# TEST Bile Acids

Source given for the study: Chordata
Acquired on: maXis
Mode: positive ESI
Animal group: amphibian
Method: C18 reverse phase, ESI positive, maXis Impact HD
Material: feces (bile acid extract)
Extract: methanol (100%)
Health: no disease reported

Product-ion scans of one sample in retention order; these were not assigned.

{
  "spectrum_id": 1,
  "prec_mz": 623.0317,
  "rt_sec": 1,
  "mzs": [540.0060, 623.0328, 477.9897, 558.0182, 475.9933, 393.9711, 455.9875, 413.9778, 541.0120, 415.9731, 331.9536, 351.9608, 457.9840, 289.9430],
  "intensities": [100.0, 99.7, 34.7, 30.2, 17.6, 17.1, 14.8, 13.2, 12.5, 11.7, 8.5, 7.1, 5.9, 5.0]
}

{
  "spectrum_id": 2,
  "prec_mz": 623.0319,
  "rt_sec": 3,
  "mzs": [623.0317, 540.0058, 477.9903, 558.0168, 393.9704, 475.9940, 455.9865, 541.0093, 413.9771, 415.9734, 331.9541, 351.9589, 457.9820, 353.9547],
  "intensities": [100.0, 87.4, 32.3, 29.2, 20.2, 19.8, 16.8, 12.1, 11.9, 11.4, 8.7, 7.4, 5.9, 5.7]
}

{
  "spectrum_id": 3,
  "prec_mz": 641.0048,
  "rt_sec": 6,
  "mzs": [602.0251, 603.0172, 540.0026, 455.9893],
  "intensities": [100.0, 15.9, 13.0, 11.7]
}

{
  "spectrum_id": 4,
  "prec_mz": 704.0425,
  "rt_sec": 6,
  "mzs": [644.0112, 602.0216, 645.0104, 622.0262, 582.0217, 204.0462, 646.0176, 685.9857],
  "intensities": [100.0, 35.2, 12.2, 9.7, 8.9, 5.3, 5.3, 4.8]
}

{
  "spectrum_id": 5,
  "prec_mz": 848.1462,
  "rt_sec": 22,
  "mzs": [227.1256, 644.0112, 225.1088, 229.1053, 807.9976, 228.1343, 226.1149, 645.0040, 227.0888, 245.1367, 672.0002, 622.0406, 793.0344, 809.0092],
  "intensities": [100.0, 88.3, 51.6, 23.8, 19.5, 14.7, 12.4, 11.7, 6.8, 5.7, 5.0, 4.6, 4.6, 4.6]
}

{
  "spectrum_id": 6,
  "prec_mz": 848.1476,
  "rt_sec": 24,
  "mzs": [227.1251, 225.1110, 644.0115, 226.1156, 645.0156, 223.0917, 227.0868, 229.1069, 228.1345, 807.9941, 243.1221, 646.0388, 245.1330, 552.9981],
  "intensities": [100.0, 70.5, 69.2, 17.1, 15.8, 13.4, 13.4, 11.7, 9.7, 9.6, 7.5, 5.2, 4.8, 4.4]
}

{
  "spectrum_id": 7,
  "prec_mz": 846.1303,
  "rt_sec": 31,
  "mzs": [225.1106, 644.0090, 227.1247, 223.0948, 226.1125, 645.0103, 808.0061, 227.0932, 622.0384],
  "intensities": [100.0, 47.9, 39.3, 32.8, 11.1, 7.3, 6.8, 4.8, 4.3]
}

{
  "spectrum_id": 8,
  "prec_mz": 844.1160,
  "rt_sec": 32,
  "mzs": [225.1099, 644.0119, 223.0935, 227.1257, 226.1159, 645.0187, 622.0248, 224.0989, 498.0430],
  "intensities": [100.0, 95.0, 69.9, 25.1, 17.1, 9.8, 6.8, 5.7, 5.3]
}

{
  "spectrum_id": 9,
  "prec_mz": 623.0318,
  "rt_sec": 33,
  "mzs": [623.0318, 540.0062, 477.9888, 558.0167, 475.9932, 393.9711, 455.9873, 415.9730, 413.9772, 541.0079, 331.9550, 351.9585, 457.9851, 289.9414],
  "intensities": [100.0, 95.5, 38.1, 34.6, 20.9, 20.8, 20.3, 12.9, 12.7, 12.1, 11.4, 8.4, 6.3, 6.0]
}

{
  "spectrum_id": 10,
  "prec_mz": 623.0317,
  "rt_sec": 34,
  "mzs": [540.0058, 623.0317, 477.9894, 558.0167, 393.9709, 475.9936, 455.9864, 415.9726, 413.9771, 541.0079, 331.9539, 351.9607, 289.9414, 269.9363],
  "intensities": [100.0, 94.4, 36.1, 31.0, 21.2, 20.4, 16.7, 14.8, 13.3, 11.2, 10.1, 8.4, 6.5, 4.7]
}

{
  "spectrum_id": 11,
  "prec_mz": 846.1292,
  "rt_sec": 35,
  "mzs": [225.1095, 227.1253, 644.0205, 223.0932, 226.1128, 224.1004, 807.9922, 645.0135, 228.1266],
  "intensities": [100.0, 46.0, 17.3, 15.5, 8.8, 6.6, 6.4, 4.7, 4.5]
}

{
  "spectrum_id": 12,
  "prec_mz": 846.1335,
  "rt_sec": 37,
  "mzs": [225.1078, 227.1243, 644.0101, 223.0945, 228.1295, 807.9985, 207.0957, 226.1130],
  "intensities": [100.0, 84.7, 36.2, 17.9, 5.7, 4.4, 4.1, 4.0]
}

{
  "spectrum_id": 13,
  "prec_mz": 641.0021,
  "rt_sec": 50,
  "mzs": [602.0269, 622.0294, 452.2276, 343.0947, 542.0015],
  "intensities": [100.0, 27.7, 26.0, 23.0, 23.0]
}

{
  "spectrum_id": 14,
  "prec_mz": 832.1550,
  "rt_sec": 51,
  "mzs": [644.0128, 645.0166, 211.1286, 209.1148, 211.0917, 211.0617, 213.0724, 213.1085, 210.1208, 622.0386, 209.0785],
  "intensities": [100.0, 17.9, 12.3, 12.1, 8.2, 8.0, 7.3, 5.6, 5.3, 5.1, 5.0]
}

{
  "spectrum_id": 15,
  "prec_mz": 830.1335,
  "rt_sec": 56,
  "mzs": [644.0065, 209.0781, 209.1149, 213.1086, 645.0014, 211.0939, 210.1182, 211.0607, 597.0867, 208.1014],
  "intensities": [100.0, 28.0, 25.6, 21.8, 12.2, 11.9, 10.8, 5.6, 5.4, 5.2]
}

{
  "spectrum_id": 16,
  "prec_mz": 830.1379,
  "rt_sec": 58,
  "mzs": [644.0153, 209.1126, 645.0189, 209.0783, 213.1090, 211.0882, 210.1175, 207.0659, 540.0186, 211.0673, 622.0282, 210.0901, 355.0738],
  "intensities": [100.0, 46.8, 22.3, 18.4, 12.5, 8.1, 7.8, 6.1, 5.8, 5.6, 5.2, 5.2, 5.2]
}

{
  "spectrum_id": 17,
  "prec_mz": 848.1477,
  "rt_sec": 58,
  "mzs": [227.1245, 225.1092, 644.0162, 228.1283, 223.0936, 229.1251, 227.0832, 807.9912],
  "intensities": [100.0, 21.6, 12.3, 11.0, 5.8, 5.0, 5.0, 4.8]
}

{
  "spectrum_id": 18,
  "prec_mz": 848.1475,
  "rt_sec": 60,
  "mzs": [227.1256, 225.1086, 228.1317, 644.0120, 807.9949, 227.0893, 223.0931],
  "intensities": [100.0, 25.0, 11.9, 8.9, 7.6, 5.1, 4.8]
}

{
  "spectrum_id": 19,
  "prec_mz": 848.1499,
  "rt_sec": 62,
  "mzs": [227.1261, 225.1085, 644.0132, 228.1297, 226.1145, 223.0925, 807.9971, 229.1411],
  "intensities": [100.0, 19.5, 11.7, 6.9, 6.5, 6.3, 5.2, 4.5]
}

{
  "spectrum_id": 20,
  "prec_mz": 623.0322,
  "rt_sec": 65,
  "mzs": [623.0325, 540.0062, 477.9890, 558.0165, 475.9933, 455.9885, 393.9698, 415.9726, 541.0095, 413.9754, 331.9534, 351.9588, 457.9845, 289.9447],
  "intensities": [100.0, 93.3, 37.2, 29.8, 21.2, 20.2, 18.7, 13.8, 11.7, 11.6, 10.4, 9.2, 6.8, 6.2]
}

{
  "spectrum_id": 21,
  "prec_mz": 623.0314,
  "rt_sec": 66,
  "mzs": [540.0060, 623.0315, 477.9900, 558.0171, 475.9940, 393.9712, 455.9875, 413.9766, 415.9710, 541.0085, 331.9543, 289.9440, 351.9595, 457.9846],
  "intensities": [100.0, 92.6, 37.4, 29.6, 20.4, 19.3, 18.3, 13.2, 10.9, 9.6, 9.4, 6.9, 6.7, 5.1]
}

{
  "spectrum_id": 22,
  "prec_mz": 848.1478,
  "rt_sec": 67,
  "mzs": [227.1252, 225.1090, 644.0026, 228.1303, 808.0057, 645.0094, 223.0935, 622.0414],
  "intensities": [100.0, 12.9, 10.5, 7.9, 7.2, 5.7, 5.5, 5.1]
}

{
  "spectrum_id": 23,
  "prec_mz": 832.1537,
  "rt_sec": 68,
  "mzs": [644.0099, 211.1285, 209.1158, 212.1332, 645.0078, 211.0903, 213.1121, 713.9811],
  "intensities": [100.0, 70.1, 15.1, 12.0, 8.7, 7.1, 4.8, 4.6]
}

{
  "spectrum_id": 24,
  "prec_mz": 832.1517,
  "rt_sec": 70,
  "mzs": [211.1300, 644.0132, 645.0117, 207.1017, 211.1010, 209.1122, 212.1294, 213.1128, 657.3279, 286.1175, 609.9691],
  "intensities": [100.0, 88.7, 17.8, 10.1, 9.5, 9.1, 8.4, 7.7, 4.5, 4.3, 4.2]
}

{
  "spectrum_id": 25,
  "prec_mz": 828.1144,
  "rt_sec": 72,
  "mzs": [644.0074, 207.0965, 211.1287, 209.1157, 207.0595, 205.0908, 622.0272, 645.0126, 209.0738],
  "intensities": [100.0, 53.7, 38.3, 15.0, 10.5, 9.4, 8.2, 7.8, 6.5]
}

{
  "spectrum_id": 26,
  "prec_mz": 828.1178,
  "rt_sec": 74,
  "mzs": [644.0093, 211.1311, 207.0983, 207.0583, 209.1129, 622.0331, 211.0991, 645.0041, 227.1272, 208.1040, 564.8434, 209.0744, 307.0774, 646.0066],
  "intensities": [100.0, 64.0, 50.9, 29.1, 19.8, 11.2, 9.9, 9.1, 7.8, 7.7, 6.3, 6.0, 5.6, 5.0]
}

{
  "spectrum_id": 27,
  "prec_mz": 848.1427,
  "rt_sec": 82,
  "mzs": [227.1256, 225.1103, 228.1279, 808.0034, 223.0958, 644.0144, 225.0678],
  "intensities": [100.0, 25.8, 18.0, 9.8, 7.2, 6.2, 4.1]
}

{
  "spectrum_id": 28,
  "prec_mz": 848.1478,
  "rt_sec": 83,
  "mzs": [227.1250, 225.1099, 228.1282, 644.0216, 808.0071, 226.1157, 225.0741],
  "intensities": [100.0, 31.9, 13.2, 7.1, 6.4, 5.5, 5.4]
}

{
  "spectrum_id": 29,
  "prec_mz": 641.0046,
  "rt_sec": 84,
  "mzs": [602.0285, 540.0126, 455.1068, 560.8237, 582.0298, 439.0956],
  "intensities": [100.0, 22.6, 19.4, 18.9, 17.1, 16.6]
}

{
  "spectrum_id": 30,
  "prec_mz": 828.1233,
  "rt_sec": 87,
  "mzs": [644.0106, 207.0988, 209.1160, 207.0637, 645.0105, 211.1314, 208.1044, 205.0787, 622.0364, 646.0184, 311.1672],
  "intensities": [100.0, 73.5, 29.4, 24.4, 15.5, 9.2, 7.7, 5.6, 5.3, 5.0, 4.0]
}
